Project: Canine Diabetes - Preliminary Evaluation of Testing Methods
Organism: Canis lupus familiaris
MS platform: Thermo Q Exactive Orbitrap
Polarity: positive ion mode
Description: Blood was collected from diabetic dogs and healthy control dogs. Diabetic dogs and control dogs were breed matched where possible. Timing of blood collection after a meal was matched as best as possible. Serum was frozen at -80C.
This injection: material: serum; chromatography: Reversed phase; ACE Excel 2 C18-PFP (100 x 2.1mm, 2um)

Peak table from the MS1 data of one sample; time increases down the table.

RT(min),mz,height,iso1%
16.96,102.128,8.0e4,-
16.96,774.595,7.8e4,-
16.96,816.585,7.6e4,-
16.97,104.107,1.2e5,-
16.98,182.022,1.8e5,-
16.98,102.066,1.8e5,-
16.98,190.978,1.1e5,-
17.01,169.084,2.0e5,-
17.01,85.076,1.8e5,-
17.01,83.080,1.4e5,-
17.01,83.040,1.3e5,-
17.01,126.102,1.0e5,-
17.01,75.055,8.6e4,-
17.02,123.055,8.9e5,-
17.02,74.060,5.9e5,3
17.02,97.052,4.2e5,-
17.02,154.097,3.2e5,-
17.02,114.068,2.3e5,-
17.02,139.074,2.2e5,-
17.02,80.049,1.9e5,-
17.02,147.066,1.8e5,-
17.02,175.098,1.5e5,-
17.02,86.060,1.2e5,-
17.02,127.086,1.2e5,-
17.02,76.039,1.1e5,-
17.02,115.075,9.6e4,-
17.02,164.081,8.5e4,-
17.03,136.087,8.9e5,6
17.03,97.076,8.4e5,5
17.03,148.087,8.4e5,-
17.03,200.092,3.3e5,-
17.03,162.090,2.3e5,-
17.03,181.108,2.3e5,-
17.03,191.092,2.2e5,-
17.03,119.081,1.8e5,-
17.03,135.066,1.8e5,-
17.03,141.066,1.8e5,-
17.03,150.103,1.4e5,-
17.04,151.074,8.8e5,-
17.04,166.097,8.2e5,-
17.04,110.047,7.9e5,-
17.04,100.063,6.8e5,-
17.04,165.089,4.9e5,-
17.04,109.063,3.8e5,-
17.04,138.102,3.8e5,14
17.04,189.113,3.0e5,8
17.04,136.050,2.8e5,-
17.04,159.066,2.4e5,-
17.04,109.040,2.0e5,-
17.04,166.085,2.0e5,-
17.04,150.066,2.0e5,-
17.04,100.052,1.6e5,-
17.04,150.090,1.6e5,-
17.04,79.042,1.3e5,-
17.04,112.087,1.1e5,-
17.04,129.065,1.1e5,-
17.04,199.085,9.5e4,-
17.04,121.075,9.5e4,-
17.05,206.116,7.3e5,6
17.05,220.118,6.7e5,10
17.05,137.082,6.2e5,5
17.05,229.131,5.8e5,10
17.05,152.082,4.7e5,-
17.05,188.105,4.6e5,-
17.05,215.116,3.8e5,-
17.05,194.116,3.2e5,-
17.05,115.050,2.2e5,-
17.05,173.082,1.5e5,-
17.05,225.097,1.5e5,-
17.05,195.174,1.2e5,-
17.05,85.052,8.2e4,-
17.05,154.086,7.8e4,-
17.07,111.055,7.5e5,-
17.07,243.134,4.7e5,13
17.07,177.102,1.9e5,-
17.07,180.089,1.7e5,-
17.07,106.040,1.3e5,-
17.07,248.113,1.1e5,-
17.07,193.158,8.7e4,-
17.07,122.084,7.7e4,-
17.08,82.042,2.1e5,-
17.08,175.086,1.1e5,-
17.09,106.052,1.5e5,-
17.10,85.065,8.7e4,-
17.11,124.076,4.2e5,-
17.11,190.108,4.0e5,-
17.11,148.074,1.7e5,-
17.11,127.111,1.4e5,-
17.11,135.116,1.2e5,-
17.11,168.089,8.2e4,-
17.11,134.060,8.0e4,-
17.13,137.094,2.0e5,-
17.13,109.101,1.7e5,9
17.13,95.085,1.4e5,-
17.13,113.096,1.2e5,-
17.13,81.026,9.8e4,-
17.13,108.040,9.0e4,-
17.14,166.061,1.7e5,-
17.14,166.108,1.2e5,-
17.15,122.059,3.3e5,-
17.15,150.079,3.2e5,-
17.15,136.076,2.7e5,-
17.15,144.065,1.3e5,-
17.16,162.079,2.6e5,-
17.16,123.114,1.3e5,-
17.16,175.098,9.2e4,-
17.19,153.077,9.0e4,-
17.20,135.039,1.1e5,-
17.20,161.026,7.7e4,-
17.29,84.056,1.7e5,-
17.30,110.071,7.0e5,6
17.30,84.068,5.3e5,5
17.33,135.036,8.2e4,-
17.39,86.023,1.9e5,-
